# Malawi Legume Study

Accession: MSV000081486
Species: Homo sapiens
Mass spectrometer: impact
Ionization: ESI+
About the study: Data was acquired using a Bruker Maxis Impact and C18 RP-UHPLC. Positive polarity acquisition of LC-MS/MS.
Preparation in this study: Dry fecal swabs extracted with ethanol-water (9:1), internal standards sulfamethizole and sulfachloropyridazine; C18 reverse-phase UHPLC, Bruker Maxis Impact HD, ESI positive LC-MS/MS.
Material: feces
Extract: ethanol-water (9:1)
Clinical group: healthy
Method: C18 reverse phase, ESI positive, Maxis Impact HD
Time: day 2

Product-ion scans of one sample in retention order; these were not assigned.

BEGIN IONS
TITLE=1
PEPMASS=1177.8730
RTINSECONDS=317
195.1360 2
215.1758 2
339.2644 6
357.2752 100
358.2785 25
359.2817 3
375.2852 15
376.2892 2
785.5854 43
786.5892 20
787.5920 6
END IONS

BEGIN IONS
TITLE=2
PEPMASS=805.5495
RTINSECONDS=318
357.2749 6
413.2618 100
414.2664 25
415.2759 64
416.2821 13
433.2896 12
434.2928 2
447.2380 3
607.4037 4
607.9028 2
608.4142 4
608.9196 5
END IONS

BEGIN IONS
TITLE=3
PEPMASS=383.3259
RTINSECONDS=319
75.0085 9
81.0680 14
91.0466 7
97.0606 13
105.0692 7
107.0844 10
121.0756 8
123.0419 7
129.1005 8
133.0999 12
147.0799 8
149.1321 11
158.0943 7
159.1152 7
165.1590 7
173.1389 7
189.1582 12
190.0745 8
201.1371 10
224.0655 7
250.9403 7
254.0849 7
255.2083 11
271.1776 10
291.7090 7
297.1241 8
297.2483 12
331.2062 13
339.1840 11
358.2307 10
361.8752 7
365.2866 7
365.3166 12
371.0896 7
381.2461 13
383.3288 100
END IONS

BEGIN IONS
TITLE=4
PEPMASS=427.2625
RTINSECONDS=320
85.0254 16
85.0664 10
95.0160 9
97.9938 10
105.0678 13
129.0419 8
137.1315 22
139.9608 15
151.1468 9
172.1503 10
174.9769 9
175.1348 9
195.0020 10
238.1237 12
240.9756 10
257.9296 9
271.9789 8
274.0904 9
275.1455 12
285.1763 13
285.2052 16
285.2394 100
286.1944 12
286.2405 48
287.9814 10
323.0645 8
324.0273 10
351.0849 9
366.1161 10
375.0588 10
389.1294 9
394.0871 13
398.1873 11
408.2478 16
408.6662 15
427.2593 38
END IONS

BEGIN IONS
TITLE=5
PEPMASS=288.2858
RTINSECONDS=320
81.0648 4
82.0738 3
82.9437 2
83.0862 4
86.0904 3
97.0989 3
98.1029 3
109.0989 4
113.0558 3
116.9693 2
137.1260 2
148.0238 4
162.0695 3
166.1636 3
171.1451 3
195.1151 3
204.8568 4
220.0231 2
220.0454 3
220.1012 4
231.0473 3
240.2661 8
252.2667 12
255.0900 3
258.1304 3
269.2749 4
269.8069 4
270.2782 57
271.2771 19
272.0698 4
275.1688 3
276.1443 3
284.1359 3
285.2035 3
286.1108 3
288.2858 100
END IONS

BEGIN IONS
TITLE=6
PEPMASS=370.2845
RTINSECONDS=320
79.0517 10
84.0791 9
85.0267 46
90.0551 12
101.0584 19
125.0933 9
126.0209 9
145.0989 15
159.1018 10
161.1262 9
180.1423 12
187.1424 8
212.0737 10
221.0133 8
229.9302 9
239.1873 11
243.1724 11
247.9391 9
264.2656 34
268.2630 54
306.9880 9
310.1807 18
316.3379 14
323.3067 9
324.1924 17
331.9926 10
341.2810 9
344.9478 9
345.1952 9
353.3165 19
354.2945 12
355.1356 9
355.2562 16
360.0085 11
368.2732 40
370.2892 100
END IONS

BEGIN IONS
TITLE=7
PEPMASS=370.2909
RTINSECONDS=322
81.0676 5
85.0269 44
97.9865 6
105.0682 7
109.0975 6
111.1141 8
112.1172 8
117.8430 10
132.0089 19
139.0335 8
144.0993 6
157.0039 6
166.9796 8
189.1530 6
195.1384 7
197.9797 6
221.0860 7
245.1269 6
247.2428 6
247.9263 7
259.1200 6
260.0874 6
262.1530 7
264.2654 25
268.2535 9
293.2267 6
310.1937 8
339.0060 8
353.1028 7
353.3061 10
355.2733 6
357.2561 7
367.0604 8
368.1922 8
368.2805 13
370.2911 100
END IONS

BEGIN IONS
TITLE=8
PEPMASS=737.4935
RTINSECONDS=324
89.0604 4
175.1311 4
234.8973 7
243.1584 10
285.0273 5
285.0613 4
299.7989 6
322.2706 4
334.0074 5
349.1918 4
395.2203 3
403.0214 3
404.2065 3
413.1994 4
436.0581 4
437.1921 5
437.3486 3
438.7745 4
445.0092 3
477.0623 5
495.5078 7
510.1866 6
529.0005 4
541.0201 5
571.0162 4
573.0481 4
578.3127 3
579.7692 4
596.0745 3
657.3555 5
673.7559 5
684.6633 4
708.5026 6
717.5159 5
734.4136 3
737.4954 100
END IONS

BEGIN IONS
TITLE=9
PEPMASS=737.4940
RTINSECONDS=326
136.9195 2
177.1215 3
291.2184 2
296.1190 1
297.1180 1
303.1841 1
378.2961 2
382.2361 1
392.2623 2
399.3208 2
407.6500 2
411.0237 2
421.2098 2
423.1669 1
428.1850 2
437.1687 1
437.2259 2
440.2887 2
470.2077 2
485.2429 2
489.2750 1
510.2172 1
563.1697 2
645.3301 1
646.5024 1
646.9833 2
649.0258 1
650.9664 1
670.5820 2
673.9930 2
691.2076 3
695.0137 1
695.7307 2
733.5367 1
734.5262 1
737.4935 100
END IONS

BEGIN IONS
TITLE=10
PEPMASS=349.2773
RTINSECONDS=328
95.0594 8
111.0010 8
127.0723 8
140.0663 7
170.9559 6
186.9809 9
196.1767 6
204.9348 8
224.9355 7
236.1141 7
245.0960 7
255.1180 7
256.0177 7
263.0063 8
277.2589 7
307.9933 9
316.8775 5
321.0922 6
321.8689 8
324.2422 7
331.1604 5
333.0742 5
349.2803 100
END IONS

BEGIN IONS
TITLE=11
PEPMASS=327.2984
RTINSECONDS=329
76.0174 8
84.9562 7
86.0962 15
104.0617 9
116.9974 8
119.0899 8
128.1086 19
134.9073 6
136.0651 6
145.1303 72
146.1007 5
146.1354 14
164.9247 9
185.1152 5
192.9584 5
195.1227 6
236.2417 11
266.2453 7
267.1542 9
282.8798 8
282.9151 10
283.2569 9
285.1534 10
293.1409 5
299.0619 6
303.0378 7
305.0820 9
306.9114 6
308.2846 7
324.9073 6
327.2953 100
END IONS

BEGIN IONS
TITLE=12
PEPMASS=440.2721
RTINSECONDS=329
81.0654 8
86.0930 3
95.0490 4
99.1209 5
110.0685 3
159.0235 4
163.1267 4
202.1295 3
204.1053 6
212.1503 3
213.9435 4
222.0762 5
227.1731 7
229.1965 5
234.9246 3
236.0613 4
257.2006 4
299.1497 3
299.2553 100
300.2636 9
302.9225 3
342.0237 3
357.2264 3
364.2454 3
371.1537 6
372.9657 4
383.3235 7
385.1736 3
395.2185 3
402.3330 4
417.0157 3
422.2520 5
424.4946 4
438.3208 6
438.3539 5
440.2722 15
END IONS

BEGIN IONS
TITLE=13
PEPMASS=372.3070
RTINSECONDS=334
85.0271 27
86.0270 5
90.0531 12
95.0817 4
129.1003 6
135.0579 4
165.1621 4
169.0209 5
170.0957 5
192.9558 5
193.2019 4
195.1323 4
197.0405 5
203.1299 4
211.9384 5
219.0782 8
241.8896 5
258.0418 4
264.1758 12
290.2142 6
294.2761 4
299.1219 4
313.2112 5
313.2302 8
324.2050 5
336.2793 5
337.9058 4
347.2119 5
348.0006 5
352.2809 7
353.2852 5
356.3081 8
360.0075 5
370.1970 9
370.2879 26
372.3073 100
END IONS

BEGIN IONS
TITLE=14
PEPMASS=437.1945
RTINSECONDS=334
95.0839 12
107.0813 7
110.0678 12
125.0288 6
133.1028 8
141.0615 7
141.9519 10
144.1068 8
154.0159 8
185.1277 6
212.9936 7
216.0575 7
225.2195 8
240.0846 9
244.2336 7
245.2137 6
251.9083 10
268.2597 8
283.2353 10
289.1213 11
295.0975 10
299.2552 100
300.2538 6
311.1136 8
334.1028 9
339.1385 7
344.1208 6
377.2464 8
379.2254 9
379.3082 7
414.0445 8
414.9807 7
422.2726 13
434.4157 7
435.3264 7
435.3631 12
END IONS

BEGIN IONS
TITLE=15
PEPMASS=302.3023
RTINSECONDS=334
81.0687 2
83.0853 3
95.0847 2
252.2658 9
253.2705 3
254.2843 3
264.2665 7
266.2785 3
282.2763 100
283.2811 32
284.2899 22
285.2938 4
300.2858 3
302.3020 29
END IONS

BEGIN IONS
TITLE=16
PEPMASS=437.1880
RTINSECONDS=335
109.0988 7
110.0693 11
116.0351 9
140.0698 7
149.1335 7
156.0740 13
158.0910 10
175.1161 11
177.1156 7
198.0519 7
198.2132 11
201.1625 7
225.2198 14
241.0649 8
257.2284 7
268.2559 14
299.2565 100
301.1292 7
303.1013 7
305.8954 6
319.0364 8
335.6744 7
355.1833 6
355.2227 7
360.2354 6
367.1472 7
369.1938 6
377.9217 7
379.2133 6
397.2339 7
413.0629 9
420.2968 10
422.2563 7
433.1973 8
435.1815 7
435.3669 7
END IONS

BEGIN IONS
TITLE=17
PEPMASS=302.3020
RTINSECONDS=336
81.0699 3
95.0856 3
252.2670 9
253.2712 2
254.2766 3
264.2661 8
266.2805 3
282.2776 100
283.2792 35
284.2914 28
285.2964 5
300.2826 3
302.3035 34
END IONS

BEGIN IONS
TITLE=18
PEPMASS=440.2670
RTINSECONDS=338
83.0820 2
85.0977 3
95.0878 5
96.0878 5
139.1109 2
140.0661 8
172.0214 2
177.0533 3
187.0257 2
199.1576 3
207.2113 4
210.1142 2
214.0430 2
216.0625 9
268.2608 14
282.1329 3
286.2677 2
297.1082 3
298.1088 2
299.2566 100
300.2596 20
301.2701 7
321.2072 3
378.2109 3
379.2277 8
381.2310 4
384.0603 3
385.6934 2
394.0077 3
395.3358 3
422.1054 2
422.2574 13
423.2765 4
426.5113 3
430.8032 2
438.3052 3
END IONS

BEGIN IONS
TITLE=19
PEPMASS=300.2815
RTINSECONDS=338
95.0853 3
211.2058 2
252.2686 9
264.2652 8
282.2776 100
283.2804 23
284.2919 9
END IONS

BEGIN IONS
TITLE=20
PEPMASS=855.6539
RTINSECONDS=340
293.1757 6
311.1868 34
312.1914 6
317.2026 4
329.1971 38
330.2011 6
347.2071 27
348.2116 5
583.4199 100
584.4239 35
585.4252 7
END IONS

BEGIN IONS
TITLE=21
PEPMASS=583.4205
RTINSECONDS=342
98.0623 5
102.0676 12
110.9952 5
152.0781 5
159.1152 5
189.0778 6
201.1257 6
208.0608 5
210.1145 6
221.1514 7
227.1765 5
280.2660 5
282.2783 6
293.1107 6
293.1818 9
294.1160 5
299.1394 5
309.1439 5
311.1896 42
312.1901 20
327.1823 13
329.1974 100
330.2020 11
331.2053 9
345.2045 5
347.2069 51
348.2156 11
365.2132 5
417.0944 7
425.2413 6
565.3710 5
565.8448 7
576.1449 5
576.6819 5
581.3015 5
583.4201 87
END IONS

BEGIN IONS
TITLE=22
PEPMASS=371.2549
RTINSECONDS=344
85.0271 100
86.0038 6
86.0320 8
89.0682 6
97.0630 6
115.0566 8
116.0688 7
129.0652 6
132.0082 7
144.1088 8
149.0937 6
156.0694 8
165.9389 6
173.0953 7
181.1335 7
196.9173 7
235.1662 19
277.1931 7
299.0374 9
306.0947 8
307.9897 7
308.1595 10
309.0411 7
311.2023 10
313.2409 13
314.1547 8
314.1985 6
319.1359 6
324.2060 10
329.1841 9
329.7198 7
349.0024 6
354.2869 8
354.3157 11
369.1455 6
369.3428 11
END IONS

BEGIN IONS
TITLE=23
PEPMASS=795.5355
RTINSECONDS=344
89.0587 2
96.0504 3
162.9202 2
170.8969 3
214.0882 3
226.1333 2
256.1282 4
266.2896 3
280.9609 2
289.0292 2
293.1765 3
329.1981 2
364.9450 3
386.7956 2
398.0388 2
427.1691 3
436.1127 2
461.1598 3
494.7893 2
521.0649 3
527.2714 2
538.5113 3
543.5753 4
568.2936 3
569.1670 2
572.9409 3
585.4764 2
599.2655 2
614.1129 2
664.9753 2
670.0480 3
749.4767 3
751.2010 2
751.6080 3
788.6174 2
795.5381 100
END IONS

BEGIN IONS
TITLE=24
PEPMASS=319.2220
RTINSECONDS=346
86.9590 5
97.0987 4
97.9866 4
156.0345 6
179.0867 6
182.1577 7
202.0495 5
231.1470 8
232.0991 6
254.9367 6
271.1521 7
273.1415 8
277.0947 6
289.1631 4
299.3125 5
317.1911 6
317.2528 5
317.3216 14
319.2202 100
END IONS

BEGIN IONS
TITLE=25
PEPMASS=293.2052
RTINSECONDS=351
119.0597 5
145.0997 7
151.0589 7
161.0789 4
165.1281 6
177.0206 6
177.9725 7
180.1031 5
183.0661 5
195.1664 7
197.1212 6
223.9251 7
241.1952 7
255.0461 5
259.2090 6
266.2548 7
273.0186 7
277.9806 12
280.9332 6
293.2050 100
END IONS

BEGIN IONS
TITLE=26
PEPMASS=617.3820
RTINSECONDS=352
186.9605 8
206.9676 8
208.9233 10
210.9179 8
212.9153 7
232.9142 8
243.9378 9
245.9339 29
246.9211 11
247.9291 21
254.9227 7
265.9421 7
267.9383 12
274.9292 8
277.0849 22
289.9420 8
290.0039 9
290.9235 15
291.9373 16
311.9494 10
329.9532 12
331.9512 12
336.9481 8
349.9607 7
373.9549 9
393.9807 22
413.9750 20
415.9728 13
455.9822 13
475.9898 15
477.9807 12
525.3320 7
540.0037 48
558.0141 16
602.0208 10
617.3757 100
END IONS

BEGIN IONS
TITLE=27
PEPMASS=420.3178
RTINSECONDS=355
80.0559 4
95.0594 7
110.0710 43
123.1213 4
138.0882 5
139.0624 4
139.0913 6
156.0766 67
157.0769 4
165.1277 5
166.0768 6
213.0171 5
216.9282 8
220.9889 4
244.2172 4
267.2806 5
272.9573 5
277.1542 7
309.1089 6
312.2107 5
314.7688 8
323.8398 4
336.1794 6
345.3243 7
376.1168 6
378.1843 6
378.2148 5
382.0111 5
387.7373 5
400.3137 8
402.3146 6
403.2220 6
405.3469 5
418.3050 10
418.3835 7
420.3210 100
END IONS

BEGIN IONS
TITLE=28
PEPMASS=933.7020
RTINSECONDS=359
243.0876 4
261.1001 8
319.1912 8
337.2033 48
338.2065 9
343.2199 16
355.2136 98
356.2162 17
357.2195 3
373.2248 10
635.4525 100
636.4557 40
637.4568 10
END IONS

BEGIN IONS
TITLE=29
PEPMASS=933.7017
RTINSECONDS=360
243.0862 4
261.0991 6
319.1925 7
337.2032 38
338.2076 8
343.2204 11
355.2131 95
356.2163 15
357.2202 3
373.2259 9
635.4525 100
636.4539 41
637.4576 11
END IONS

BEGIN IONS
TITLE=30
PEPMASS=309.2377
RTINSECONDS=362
75.0604 7
83.0848 8
97.0999 9
106.0372 5
109.1017 9
125.0954 6
125.1299 7
133.0629 13
135.1185 8
136.9264 6
147.1131 7
149.0993 10
157.1219 7
172.0161 7
178.1041 7
209.1915 5
214.0685 5
224.9809 7
233.2159 6
243.0882 6
245.1040 6
249.1817 7
251.2382 6
264.9612 5
269.2442 6
272.0293 8
274.0910 7
290.1725 7
291.1396 5
307.1173 9
307.1886 6
309.2368 100
END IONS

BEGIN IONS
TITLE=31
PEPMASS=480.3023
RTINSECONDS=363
113.1338 10
140.0626 7
168.0660 10
183.9735 9
207.1591 11
221.1305 10
247.0802 8
258.0728 8
264.7922 8
285.0586 9
313.1344 8
314.2644 16
337.2045 16
339.2861 100
340.1678 10
340.2942 31
341.2896 8
342.1742 8
350.6933 12
354.2482 9
356.1858 7
390.2242 9
396.2375 9
409.0373 8
419.2618 12
420.3278 9
434.2468 11
435.4603 10
446.6893 8
450.2952 8
459.4084 8
460.2898 10
464.3883 9
478.2052 8
478.2870 15
478.4280 11
END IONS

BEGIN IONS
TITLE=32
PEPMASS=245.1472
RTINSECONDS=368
100.1246 5
124.0893 10
154.9394 3
157.9710 3
164.9629 4
169.0728 5
203.1882 10
204.1939 4
209.0914 4
212.1440 5
221.2052 10
226.1708 4
233.2743 4
243.2024 6
243.2865 12
245.1492 100
END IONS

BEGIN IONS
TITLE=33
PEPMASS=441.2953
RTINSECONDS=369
77.0396 3
83.0818 3
112.0871 8
115.0849 4
116.0697 6
117.0691 4
123.0830 4
140.0644 5
140.1073 4
155.0124 3
158.0904 4
161.1307 4
175.1197 6
175.1491 4
203.1448 4
245.1499 4
266.2851 5
275.1564 16
276.1530 7
291.2182 3
293.1603 6
294.1681 4
299.2084 4
299.2539 10
304.2260 4
312.0780 3
338.2627 7
355.2258 4
377.2993 3
380.2666 4
397.7105 4
404.6948 4
422.3199 3
439.3005 11
439.3584 74
441.2932 100
END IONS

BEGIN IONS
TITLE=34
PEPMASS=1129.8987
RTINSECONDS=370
135.1146 4
163.1454 3
187.1453 3
189.1653 2
191.1800 3
195.1386 2
209.1554 3
219.1706 2
235.1654 2
245.2240 5
263.2019 2
277.2150 2
293.1169 2
304.3424 3
323.2705 4
341.2802 7
359.2928 100
360.2951 25
450.2827 2
473.7276 2
676.2646 2
735.5864 8
736.5799 2
753.5190 2
753.5977 26
754.6077 17
755.5947 5
813.5370 2
1129.9039 2
END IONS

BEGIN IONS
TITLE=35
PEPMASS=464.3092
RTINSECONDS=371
103.1227 14
112.0841 10
117.0787 6
119.0812 8
140.0648 12
157.0817 10
158.0921 8
161.0183 14
165.9872 8
168.1089 8
169.1073 6
172.1048 8
175.0484 8
183.0012 7
231.1363 9
233.1727 7
259.1345 7
259.1630 7
263.7721 7
292.2691 7
308.0214 9
312.3300 6
336.0567 10
343.1543 8
378.9170 9
393.3470 8
399.2106 7
415.9785 7
421.2820 8
437.2407 6
448.2311 9
452.2885 10
453.2770 13
462.2943 14
464.3085 100
END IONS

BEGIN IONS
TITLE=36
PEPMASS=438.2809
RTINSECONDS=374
84.0776 8
85.0217 9
113.0964 10
116.0707 22
125.1004 9
130.0664 10
142.0262 17
158.0904 12
165.1257 12
175.1103 10
195.1726 8
196.1129 10
219.1654 10
237.1195 9
238.0398 10
249.1105 10
266.2841 100
267.2794 12
284.2996 24
299.2553 15
302.9120 12
318.3091 10
341.1871 11
344.2676 9
346.3244 9
351.7576 8
364.2573 20
380.3197 15
382.2415 9
397.0061 13
398.2313 17
420.2919 31
423.3194 14
423.3640 15
435.3633 12
436.4233 19
END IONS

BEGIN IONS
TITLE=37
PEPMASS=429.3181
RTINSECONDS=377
90.9802 4
101.0700 2
115.0359 9
117.9988 4
119.0204 3
120.0631 3
131.0137 4
173.0895 3
181.0549 4
228.1920 2
259.0930 3
270.1855 3
271.1836 3
282.8894 3
286.9787 2
295.1867 3
307.1473 3
328.3181 3
335.8804 4
338.2243 2
340.1870 3
347.2631 4
356.2444 2
361.3506 3
379.8250 3
394.9457 3
404.2033 3
410.3035 4
412.3241 4
413.2157 3
413.3115 4
427.2160 3
427.2805 4
427.3176 4
427.3576 10
429.3185 100
END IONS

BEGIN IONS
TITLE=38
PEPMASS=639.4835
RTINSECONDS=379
321.2091 22
337.1030 3
339.1474 2
339.2179 100
340.2227 24
341.2212 3
345.2397 2
357.1783 3
357.2276 89
358.2292 16
375.2413 31
376.2450 9
639.4851 91
END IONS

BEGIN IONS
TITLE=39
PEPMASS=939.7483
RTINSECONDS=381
321.2083 7
339.2192 34
340.2220 7
345.2353 14
357.2293 42
358.2330 8
375.2397 18
376.2435 4
639.4841 100
640.4876 39
641.4896 8
END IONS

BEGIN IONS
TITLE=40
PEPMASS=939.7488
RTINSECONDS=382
321.2080 8
339.2188 39
340.2219 7
345.2359 20
357.2294 42
358.2325 8
375.2401 19
376.2418 4
639.4838 100
640.4875 39
641.4924 7
END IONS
